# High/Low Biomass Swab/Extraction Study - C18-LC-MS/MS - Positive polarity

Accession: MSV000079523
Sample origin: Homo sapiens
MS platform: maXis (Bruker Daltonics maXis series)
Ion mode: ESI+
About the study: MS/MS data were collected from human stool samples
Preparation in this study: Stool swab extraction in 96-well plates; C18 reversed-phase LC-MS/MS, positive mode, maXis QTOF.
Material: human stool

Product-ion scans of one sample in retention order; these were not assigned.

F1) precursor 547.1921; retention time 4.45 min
'229.0770','13.6' '233.0762','39.6' '310.0096','12.9' '313.8440','15.0' '337.1038','100.0' '338.1078','20.1' '409.0553','11.7' '435.1039','12.7' '479.0812','12.7' '491.2377','13.3'

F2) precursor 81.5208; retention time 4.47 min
'76.5142','87.7' '78.9825','23.1' '79.0178','100.0'

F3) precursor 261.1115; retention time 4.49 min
'126.0393','68.7' '150.9270','100.0' '162.0046','98.7' '185.0498','70.0' '188.0641','70.0' '203.0322','86.2' '209.1666','86.2' '219.0366','75.0' '228.9898','85.0' '245.0199','83.8'

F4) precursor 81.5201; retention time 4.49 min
'79.0164','100.0' '79.0550','13.4' '80.0089','35.6'

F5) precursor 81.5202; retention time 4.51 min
'79.0173','100.0'

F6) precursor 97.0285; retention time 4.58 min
'87.0060','28.8' '88.0215','87.7' '97.0304','100.0'

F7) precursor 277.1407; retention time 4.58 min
'123.0529','52.9' '125.0614','64.7' '183.0539','57.9' '189.0415','51.0' '225.0984','57.9' '235.1015','49.0' '244.1650','51.0' '257.1004','74.5' '258.2205','52.9' '277.1402','100.0'

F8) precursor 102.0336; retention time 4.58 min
'79.0173','89.6' '80.0214','19.9' '82.0260','14.6' '88.0232','100.0' '89.0054','16.0' '90.0174','17.4' '91.0251','16.2' '91.9957','13.0' '97.0294','81.2' '100.0333','16.4'

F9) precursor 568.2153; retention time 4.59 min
'172.0989','35.7' '254.0987','51.5' '321.0849','36.3' '337.1072','100.0' '338.1046','45.0' '347.0218','41.5' '353.0066','32.7' '468.1307','32.2' '506.3078','33.3' '510.0592','33.3'

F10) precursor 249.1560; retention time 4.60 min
'114.0958','31.5' '135.0034','37.6' '136.0711','100.0' '160.9890','42.0' '163.0820','27.1' '166.9666','43.2' '171.0010','43.8' '201.0576','27.8' '227.1164','31.5' '233.1849','27.8'

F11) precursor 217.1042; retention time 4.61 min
'94.0705','21.9' '105.0308','72.7' '155.0138','21.9' '160.9889','36.5' '177.0382','21.9' '179.0003','53.1' '195.0481','82.3' '197.0073','23.8' '204.0562','25.0' '217.1039','100.0'

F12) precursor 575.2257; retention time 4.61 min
'205.0208','35.9' '233.0962','36.5' '285.0625','35.9' '337.1035','98.2' '338.1020','55.9' '354.1541','36.5' '365.1371','100.0' '366.1416','44.7' '400.9572','35.3' '493.2802','35.9'

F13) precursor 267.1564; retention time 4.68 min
'114.0959','37.2' '134.1708','35.9' '139.1490','35.2' '166.8742','37.2' '186.1138','55.2' '227.0325','32.4' '229.0742','46.2' '231.1371','35.9' '242.8588','33.1' '267.1556','100.0'

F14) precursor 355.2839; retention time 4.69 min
'124.0873','27.3' '158.0336','30.9' '185.0553','25.5' '216.8618','27.3' '217.1020','26.4' '248.1014','30.9' '281.9394','25.0' '295.0526','28.6' '333.6931','32.7' '355.2851','100.0'

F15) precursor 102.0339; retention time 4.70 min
'79.0174','51.4' '80.0178','6.2' '84.9605','4.8' '85.0714','4.9' '88.0237','100.0' '89.0204','4.7' '91.0271','5.1' '95.9912','5.5' '97.0287','20.9' '102.0304','4.6'

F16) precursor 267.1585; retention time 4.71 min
'81.0724','40.1' '95.0934','38.0' '131.0866','32.1' '171.0295','28.9' '197.0101','29.4' '203.0868','41.2' '205.1205','31.0' '208.1041','28.3' '225.1551','30.0' '267.1576','100.0'

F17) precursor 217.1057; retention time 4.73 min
'97.9923','27.7' '105.0330','90.9' '158.0859','33.6' '160.9931','36.8' '183.1048','25.9' '197.0133','26.4' '199.0216','26.4' '204.0546','70.5' '210.0703','31.4' '217.1042','100.0'

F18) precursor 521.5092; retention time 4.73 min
'227.0143','57.0' '262.9413','63.0' '320.9136','75.0' '323.1542','60.0' '345.1314','66.0' '370.0351','76.0' '418.2300','81.0' '457.6760','72.0' '487.8153','76.0' '498.4915','100.0'

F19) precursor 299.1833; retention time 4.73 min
'107.1005','45.7' '173.1577','37.7' '220.0853','47.7' '225.1131','47.0' '236.0411','38.4' '239.1148','43.7' '257.2475','73.5' '275.1534','37.1' '283.1750','44.4' '299.1863','100.0'

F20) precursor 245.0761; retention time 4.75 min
'116.0666','52.6' '130.0892','73.7' '131.9713','100.0' '138.0653','53.7' '160.9865','52.6' '168.1144','55.8' '187.0322','49.5' '222.9499','72.6' '235.0954','55.8' '245.0772','62.1'

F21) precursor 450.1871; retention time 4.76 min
'97.1009','24.9' '185.0066','20.0' '268.0567','19.3' '270.9322','19.3' '331.2207','23.0' '333.7548','32.1' '337.1058','100.0' '338.1067','52.8' '360.3094','20.8' '411.0565','26.0'

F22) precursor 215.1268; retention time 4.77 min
'88.9530','51.7' '101.0589','54.2' '105.0347','59.3' '105.0556','100.0' '158.0762','59.3' '163.0314','43.2' '192.9986','50.0' '193.1533','44.9' '210.9477','50.9' '215.1237','85.6'

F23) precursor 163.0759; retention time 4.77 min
'102.9888','62.2' '105.0317','100.0' '120.0588','75.7' '129.0641','57.3' '138.0724','73.8' '140.0607','66.0' '150.0760','57.3' '152.0774','98.0' '160.0748','59.2' '163.0788','97.1'

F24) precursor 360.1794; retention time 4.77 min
'105.0358','24.4' '163.0743','100.0' '163.1177','13.9' '164.0771','13.9' '190.1230','11.9' '246.9911','11.7' '250.0905','11.7' '332.0467','15.4' '343.1589','14.6' '343.2694','11.9'

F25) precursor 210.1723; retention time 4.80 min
'97.9943','26.2' '105.0312','60.9' '124.0540','28.9' '133.0997','22.3' '148.9575','28.1' '149.0612','100.0' '165.1438','24.6' '168.0241','27.7' '177.0171','32.4' '198.1364','22.3'

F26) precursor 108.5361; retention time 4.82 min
'87.0041','29.4' '89.5069','33.9' '97.0283','35.5' '97.5166','42.2' '98.5104','100.0' '98.5402','18.9' '103.2066','11.7' '106.5457','10.6' '108.5394','38.9'

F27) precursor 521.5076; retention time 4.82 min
'123.1168','57.6' '184.1367','66.3' '337.1054','100.0' '348.0890','63.0' '377.1366','76.1' '385.9521','76.1' '395.9131','60.9' '414.1861','72.8' '480.5881','76.1' '498.4928','65.2'

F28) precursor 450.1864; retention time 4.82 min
'133.0665','15.2' '240.1336','13.5' '259.1765','13.7' '268.1184','13.5' '292.9203','13.7' '337.1057','100.0' '338.1039','31.6' '353.0847','12.8' '407.0575','21.0' '434.8302','12.1'

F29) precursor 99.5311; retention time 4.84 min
'74.9983','33.3' '88.0218','100.0' '97.0247','79.8'

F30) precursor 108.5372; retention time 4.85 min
'97.5186','100.0' '98.5117','65.9' '106.0344','86.3' '106.5293','63.6'

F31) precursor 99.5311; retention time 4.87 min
'79.0161','43.4' '88.0209','100.0' '95.0120','43.4' '97.0274','45.1' '97.9904','29.5'

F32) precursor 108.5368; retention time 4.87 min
'77.9961','64.8' '79.0214','100.0' '87.0051','68.1' '88.0219','90.1' '95.0333','73.6' '97.0264','24.2' '97.9904','57.1'

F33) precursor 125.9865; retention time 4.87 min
'84.9599','100.0' '102.9684','20.8' '107.0861','27.8' '114.0300','28.7' '123.0419','11.6' '125.9858','20.8'

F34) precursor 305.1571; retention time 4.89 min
'97.9904','43.8' '114.0903','59.5' '172.9590','51.2' '186.0410','52.9' '220.0677','43.0' '247.1344','50.4' '250.1283','51.2' '282.1328','57.0' '303.0905','54.5' '305.1573','100.0'

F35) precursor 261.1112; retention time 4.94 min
'114.0916','15.3' '125.0392','11.7' '143.9985','15.1' '162.0073','13.2' '162.0275','12.4' '163.0770','12.7' '231.9388','15.1' '244.0563','13.6' '245.1508','13.4' '261.1143','100.0'

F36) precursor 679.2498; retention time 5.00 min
'267.1590','4.8' '337.1042','71.7' '338.1128','11.4' '339.1191','7.4' '365.1367','100.0' '366.1356','20.0' '504.0377','5.0' '514.1443','4.5' '522.0502','4.8' '559.0569','5.2'

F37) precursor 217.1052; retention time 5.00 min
'105.0361','26.3' '158.0812','11.3' '171.0556','12.3' '193.0094','11.9' '195.0500','22.6' '197.0120','16.7' '204.0541','11.3' '206.1098','13.8' '207.0632','12.5' '217.1053','100.0'

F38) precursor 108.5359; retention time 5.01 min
'87.0023','84.5' '95.0294','77.4' '96.0129','100.0' '97.0245','66.2' '99.9088','31.0' '100.0281','16.9'

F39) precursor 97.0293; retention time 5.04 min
'87.9525','42.3' '88.0253','100.0' '88.9923','3.5'

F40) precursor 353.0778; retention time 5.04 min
'189.0361','66.3' '221.8322','93.8' '223.0360','68.8' '226.0450','63.8' '234.0662','78.8' '240.0876','62.5' '268.0659','82.5' '292.0875','80.0' '311.0995','97.5' '351.2090','100.0'

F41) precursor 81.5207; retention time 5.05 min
'79.0179','100.0'

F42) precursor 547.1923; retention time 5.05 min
'84.0440','11.1' '149.0619','9.4' '233.0763','19.3' '321.2060','9.9' '337.1034','100.0' '338.1006','31.7' '407.0756','13.2' '423.0092','8.8' '467.6792','9.4' '483.8148','13.2'

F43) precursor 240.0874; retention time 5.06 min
'105.0331','85.0' '109.0995','100.0' '163.0732','75.3' '175.9474','59.1' '197.0074','57.0' '208.0840','65.6' '209.9726','54.8' '218.0639','66.7' '220.0236','55.9' '228.7974','82.8'

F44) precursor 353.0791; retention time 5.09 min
'259.0996','53.2' '285.0691','100.0' '308.9602','59.5' '312.1732','60.4' '313.0836','63.1' '326.1669','67.6' '331.2241','61.3' '335.2665','52.2' '351.2149','71.2' '351.2863','66.7'

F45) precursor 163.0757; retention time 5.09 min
'84.9578','74.8' '102.9724','41.2' '106.0385','45.4' '117.0367','52.1' '123.9743','42.0' '127.0839','52.9' '139.9790','52.9' '142.0676','74.8' '160.0821','52.9' '163.0724','100.0'

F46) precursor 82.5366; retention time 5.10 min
'79.0175','100.0'

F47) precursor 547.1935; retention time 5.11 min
'233.0807','13.5' '233.1034','10.4' '245.1476','9.1' '337.1063','100.0' '338.1100','23.5' '338.1785','14.4' '346.1037','9.0' '444.0493','9.5' '461.2859','10.6' '527.5035','10.1'

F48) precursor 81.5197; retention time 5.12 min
'78.7900','50.8' '78.8571','60.2' '79.0169','100.0'

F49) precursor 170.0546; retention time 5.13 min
'112.9624','70.4' '129.9350','71.8' '135.1189','63.4' '139.0481','97.2' '141.0221','84.5' '147.0346','63.4' '151.0321','77.4' '153.0042','100.0' '160.9511','81.7' '161.0470','63.4'

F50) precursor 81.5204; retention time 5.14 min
'78.4692','32.3' '79.0163','100.0' '79.1841','36.9' '79.2248','35.4' '79.2425','23.8'

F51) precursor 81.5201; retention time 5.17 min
'79.0202','100.0'

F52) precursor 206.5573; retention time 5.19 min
'105.0333','100.0' '123.0287','44.9' '124.0762','44.1' '179.0016','51.7' '182.9490','44.9' '185.0526','44.1' '195.1394','55.1' '197.0130','69.5' '203.1124','55.9' '204.0598','50.8'

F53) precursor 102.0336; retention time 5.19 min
'78.8854','4.1' '79.0180','54.5' '82.0186','7.3' '82.9557','5.2' '87.1062','7.3' '88.0236','100.0' '93.8952','8.1' '97.0276','26.8' '99.9804','3.9' '100.0321','8.4'

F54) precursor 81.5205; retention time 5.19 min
'79.0177','100.0' '79.0745','6.8' '79.2868','4.8' '79.5206','15.8' '79.7797','5.8'

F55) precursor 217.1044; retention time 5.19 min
'105.0340','32.9' '133.1777','26.7' '133.9751','27.1' '141.0505','32.4' '154.0130','31.9' '159.1277','38.6' '160.9915','47.1' '183.1023','31.4' '195.0496','51.0' '217.1069','100.0'

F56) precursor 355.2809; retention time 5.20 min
'155.1055','39.7' '172.9434','39.0' '178.9962','34.3' '264.0162','37.0' '285.0391','67.1' '316.1237','34.9' '326.7708','34.9' '331.2099','35.6' '353.0782','34.9' '355.2837','100.0'

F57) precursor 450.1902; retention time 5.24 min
'223.1428','19.8' '235.1380','16.6' '337.1021','100.0' '338.1085','23.0' '341.1541','23.0' '341.2385','20.7' '356.0979','16.3' '371.1911','18.9' '387.0974','20.1' '391.0858','19.2'

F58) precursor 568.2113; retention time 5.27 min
'255.1178','39.6' '333.1990','40.9' '337.1037','100.0' '338.1031','59.1' '339.1167','43.6' '365.1332','61.1' '382.3358','44.3' '417.0719','44.3' '485.3987','46.3' '497.1822','41.6'

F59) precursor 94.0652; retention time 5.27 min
'81.0204','36.0' '82.5361','100.0' '92.5437','57.7' '94.0659','73.9'

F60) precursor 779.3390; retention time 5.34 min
'174.0301','8.1' '214.1241','8.2' '232.0659','7.9' '248.9161','7.7' '365.1335','13.2' '373.1512','7.9' '437.1944','100.0' '438.2020','14.4' '439.1919','13.6' '547.5663','9.3'
